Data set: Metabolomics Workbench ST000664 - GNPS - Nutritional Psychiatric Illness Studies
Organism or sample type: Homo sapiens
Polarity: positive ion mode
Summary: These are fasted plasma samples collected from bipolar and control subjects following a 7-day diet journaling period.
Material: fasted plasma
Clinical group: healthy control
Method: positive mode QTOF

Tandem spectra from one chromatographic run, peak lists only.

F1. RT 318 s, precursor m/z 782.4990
Product m/z	Relative intensity [%]
184.074	39
514.453	14
617.414	10
638.425	9
638.454	30
697.524	100
764.548	8
782.500	65

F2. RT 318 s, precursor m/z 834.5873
Product m/z	Relative intensity [%]
236.238	13
264.268	11
474.466	13
492.479	87
510.489	24
649.509	7
654.506	9
697.508	4
749.473	8
774.427	4
774.499	20
774.537	8
776.496	8
816.535	5
816.580	71
834.587	100

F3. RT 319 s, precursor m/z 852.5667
Product m/z	Relative intensity [%]
575.502	100
835.528	11
852.564	24

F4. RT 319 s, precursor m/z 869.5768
Product m/z	Relative intensity [%]
184.074	23
675.541	100
833.449	5

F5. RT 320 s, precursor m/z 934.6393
Product m/z	Relative intensity [%]
415.175	7
471.238	9
527.300	15
563.227	4
581.237	9
583.363	3
619.289	5
637.300	12
639.424	3
675.351	8
693.362	18
731.414	12
749.424	27
787.475	3
805.487	9
843.540	2
861.550	3
934.638	100

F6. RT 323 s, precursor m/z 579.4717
Product m/z	Relative intensity [%]
59.064	13
165.089	3
195.037	11
385.244	4
429.372	34
445.365	13
445.384	11
503.423	24
521.411	7
521.433	8
543.480	14
544.486	10
547.504	4
547.527	11
561.466	15
562.375	4
562.491	11
579.474	100

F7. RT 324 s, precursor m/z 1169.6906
Product m/z	Relative intensity [%]
195.035	11
253.090	37
698.531	8
723.534	22
723.577	5
724.545	9
975.667	100
1107.488	5
1169.695	33

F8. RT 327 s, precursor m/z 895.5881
Product m/z	Relative intensity [%]
184.074	18
701.555	100
895.587	22

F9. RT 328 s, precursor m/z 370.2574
Product m/z	Relative intensity [%]
59.065	2
86.099	3
94.068	1
100.115	2
118.915	1
162.947	20
180.958	4
184.076	5
222.019	4
262.250	20
294.209	4
361.252	19
362.155	2
370.256	100

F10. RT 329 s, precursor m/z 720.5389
Product m/z	Relative intensity [%]
86.094	2
100.112	1
184.077	9
185.079	2
280.260	3
370.257	2
461.793	1
500.472	7
500.488	6
518.484	14
579.527	3
661.431	1
680.431	2
690.994	5
720.532	100

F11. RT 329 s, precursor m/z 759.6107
Product m/z	Relative intensity [%]
184.074	66
185.077	5
701.553	100

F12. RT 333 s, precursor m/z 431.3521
Product m/z	Relative intensity [%]
116.969	2
151.078	3
165.058	2
165.094	3
166.095	2
167.071	15
167.099	2
179.107	2
189.091	2
193.088	3
195.036	8
203.104	2
207.103	3
237.083	15
403.352	3
413.331	1
413.347	3
431.352	100

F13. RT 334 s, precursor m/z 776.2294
Product m/z	Relative intensity [%]
184.073	9
223.063	5
267.000	7
281.049	19
297.084	4
299.062	3
341.016	13
355.071	38
359.031	2
371.100	41
389.109	3
415.040	3
429.089	23
445.118	21
503.108	14
519.135	5
741.200	16
776.229	100

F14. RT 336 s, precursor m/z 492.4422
Product m/z	Relative intensity [%]
59.062	7
100.111	8
149.023	6
165.091	10
251.047	19
289.178	6
307.109	37
313.269	8
363.175	66
419.235	55
429.354	19
429.374	78
433.266	5
447.332	6
447.352	12
475.295	100
492.445	61

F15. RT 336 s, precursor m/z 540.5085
Product m/z	Relative intensity [%]
59.063	19
89.060	3
89.066	2
133.088	11
177.111	7
195.036	12
221.138	4
327.205	58
426.130	5
464.444	7
523.126	8
523.427	11
540.506	100

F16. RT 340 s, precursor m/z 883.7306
Product m/z	Relative intensity [%]
184.075	19
437.358	14
469.345	64
689.559	100
883.731	7

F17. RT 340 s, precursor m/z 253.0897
Product m/z	Relative intensity [%]
59.063	51
116.969	68
134.979	6
195.037	100
253.092	9

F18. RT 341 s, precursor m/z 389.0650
Product m/z	Relative intensity [%]
116.968	30
134.979	4
195.036	100
371.054	21
389.061	6

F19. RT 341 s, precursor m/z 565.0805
Product m/z	Relative intensity [%]
195.036	21
329.004	14
371.055	100
565.079	9

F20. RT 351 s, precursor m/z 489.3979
Product m/z	Relative intensity [%]
59.064	7
137.098	6
177.090	17
195.038	17
237.084	16
295.147	3
317.247	4
331.265	3
359.294	4
364.361	3
373.312	8
401.372	4
411.362	10
429.372	54
429.398	4
431.364	4
431.381	11
489.394	100

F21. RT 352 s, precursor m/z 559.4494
Product m/z	Relative intensity [%]
59.064	39
195.035	2
445.968	4
476.025	4
524.439	8
559.451	100

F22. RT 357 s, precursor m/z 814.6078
Product m/z	Relative intensity [%]
184.074	13
629.539	4
756.551	100
814.601	17

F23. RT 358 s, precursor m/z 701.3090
Product m/z	Relative intensity [%]
184.074	100

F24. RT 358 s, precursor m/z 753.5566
Product m/z	Relative intensity [%]
184.073	82
185.078	9
542.489	38
543.492	8
548.473	7
570.454	7
619.468	19
620.461	17
666.481	37
666.512	9
667.470	12
667.496	21
694.462	14
703.569	73
704.575	39
725.555	100
726.558	53
744.463	20

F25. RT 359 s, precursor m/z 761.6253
Product m/z	Relative intensity [%]
184.074	28
703.575	100
761.627	13

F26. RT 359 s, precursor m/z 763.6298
Product m/z	Relative intensity [%]
184.073	23
185.077	6
703.577	5
704.578	11
705.579	100
763.627	13

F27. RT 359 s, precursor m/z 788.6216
Product m/z	Relative intensity [%]
184.074	21
603.533	8
647.497	3
730.538	12
770.603	1
788.625	100

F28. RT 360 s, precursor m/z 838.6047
Product m/z	Relative intensity [%]
184.074	12
780.553	100
838.606	15

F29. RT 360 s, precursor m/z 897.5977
Product m/z	Relative intensity [%]
184.074	20
703.576	100
897.603	19

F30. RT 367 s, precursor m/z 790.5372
Product m/z	Relative intensity [%]
184.074	8
369.352	100
404.389	34
607.471	7
731.457	7
780.551	4
782.568	8
790.544	89

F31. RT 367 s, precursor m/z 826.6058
Product m/z	Relative intensity [%]
184.074	21
627.535	6
768.552	100

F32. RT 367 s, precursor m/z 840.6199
Product m/z	Relative intensity [%]
184.074	12
782.568	100
840.619	18

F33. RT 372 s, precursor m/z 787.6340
Product m/z	Relative intensity [%]
184.074	47
185.077	4
727.572	9
729.589	100

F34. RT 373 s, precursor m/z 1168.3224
Product m/z	Relative intensity [%]
184.072	5
666.491	5
703.572	6
725.546	14
726.558	5
751.566	6
752.565	6
782.574	5
783.555	8
783.582	14
784.578	13
806.562	33
807.564	5
828.544	9
828.564	5
829.572	5
832.575	18
1168.319	100

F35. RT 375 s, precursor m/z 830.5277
Product m/z	Relative intensity [%]
146.981	4
184.073	20
625.512	9
645.484	7
646.488	17
647.488	77
770.484	17
771.479	100
772.574	17
827.886	6

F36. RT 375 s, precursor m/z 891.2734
Product m/z	Relative intensity [%]
59.062	5
184.073	6
647.479	2
771.505	2
830.544	2
831.539	2
832.581	14
832.607	2
832.644	2
833.592	37
891.278	100

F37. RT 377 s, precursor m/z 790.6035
Product m/z	Relative intensity [%]
184.074	18
732.552	100

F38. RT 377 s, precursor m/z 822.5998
Product m/z	Relative intensity [%]
184.073	22
764.555	57
815.547	3
822.597	100

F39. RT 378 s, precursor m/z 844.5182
Product m/z	Relative intensity [%]
184.074	3
185.080	1
580.541	4
661.454	2
765.522	1
765.553	2
782.563	1
785.448	19
785.573	2
786.581	19
806.553	1
832.580	1
844.521	100

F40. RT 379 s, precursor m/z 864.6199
Product m/z	Relative intensity [%]
184.075	11
806.567	100
864.617	15

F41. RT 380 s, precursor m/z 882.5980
Product m/z	Relative intensity [%]
184.073	7
605.547	100
782.564	5
783.571	23
865.576	11

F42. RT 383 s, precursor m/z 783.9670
Product m/z	Relative intensity [%]
125.000	6
184.073	100
185.077	26
781.057	5

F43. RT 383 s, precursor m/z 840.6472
Product m/z	Relative intensity [%]
184.073	13
782.568	100

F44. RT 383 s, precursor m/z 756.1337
Product m/z	Relative intensity [%]
184.073	100
185.076	6
754.181	9

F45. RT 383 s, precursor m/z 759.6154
Product m/z	Relative intensity [%]
86.098	5
125.000	10
184.073	100
184.851	5
184.963	6
185.076	37
497.342	6
757.135	22

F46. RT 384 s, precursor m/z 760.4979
Product m/z	Relative intensity [%]
125.000	6
184.073	100
185.076	53
186.078	28
758.133	12

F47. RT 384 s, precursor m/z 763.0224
Product m/z	Relative intensity [%]
184.073	100
185.077	52
186.078	49
187.080	13
759.575	6
760.561	25

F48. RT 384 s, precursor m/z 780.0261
Product m/z	Relative intensity [%]
184.073	46
185.076	4
597.485	8
721.478	9
758.567	73
759.571	100
760.574	43

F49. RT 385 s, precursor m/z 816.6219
Product m/z	Relative intensity [%]
184.074	15
758.565	100
816.619	13

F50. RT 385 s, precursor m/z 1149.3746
Product m/z	Relative intensity [%]
184.073	9
758.567	100
759.568	16
780.549	14
781.551	13
782.565	52

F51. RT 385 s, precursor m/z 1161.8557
Product m/z	Relative intensity [%]
184.073	15
758.565	100
759.568	41
760.575	5
780.549	9
781.544	14
782.562	85
783.570	43
804.553	4
805.549	5
806.569	22
807.567	12
808.583	10
1161.845	12

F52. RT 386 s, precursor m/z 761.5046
Product m/z	Relative intensity [%]
184.074	100
185.077	45
186.078	33
187.081	4
759.133	6

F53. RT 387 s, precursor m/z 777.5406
Product m/z	Relative intensity [%]
184.073	3
419.248	1
478.328	11
490.294	1
502.328	15
503.328	1
521.301	1
575.504	5
637.424	2
649.418	5
664.263	1
737.444	3
758.564	6
759.566	2
760.568	2
761.564	1
772.505	1
777.541	100

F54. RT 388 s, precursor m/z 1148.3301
Product m/z	Relative intensity [%]
184.074	6
721.476	7
758.567	74
759.572	6
780.548	100
781.556	5
1148.336	25

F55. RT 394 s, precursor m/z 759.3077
Product m/z	Relative intensity [%]
125.001	6
184.074	100
185.077	32
757.133	9

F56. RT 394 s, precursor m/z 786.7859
Product m/z	Relative intensity [%]
125.001	4
184.074	100
185.077	46
186.078	19
784.066	9

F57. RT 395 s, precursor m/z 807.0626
Product m/z	Relative intensity [%]
146.981	5
184.074	100
601.517	9
602.528	4
623.500	39
624.503	10
747.494	37
748.499	14
784.580	4
785.585	5
786.589	5
807.066	7

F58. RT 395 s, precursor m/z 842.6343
Product m/z	Relative intensity [%]
184.074	12
784.583	100
842.635	15

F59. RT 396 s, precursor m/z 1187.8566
Product m/z	Relative intensity [%]
184.074	14
758.567	20
759.572	13
782.570	14
783.561	4
784.581	100
785.587	43
786.585	8
797.583	6
798.579	4
806.563	54
807.566	26
808.583	37
809.586	18
832.578	5
1187.860	32

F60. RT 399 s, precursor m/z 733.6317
Product m/z	Relative intensity [%]
184.074	100
185.077	32
186.079	12
715.599	5
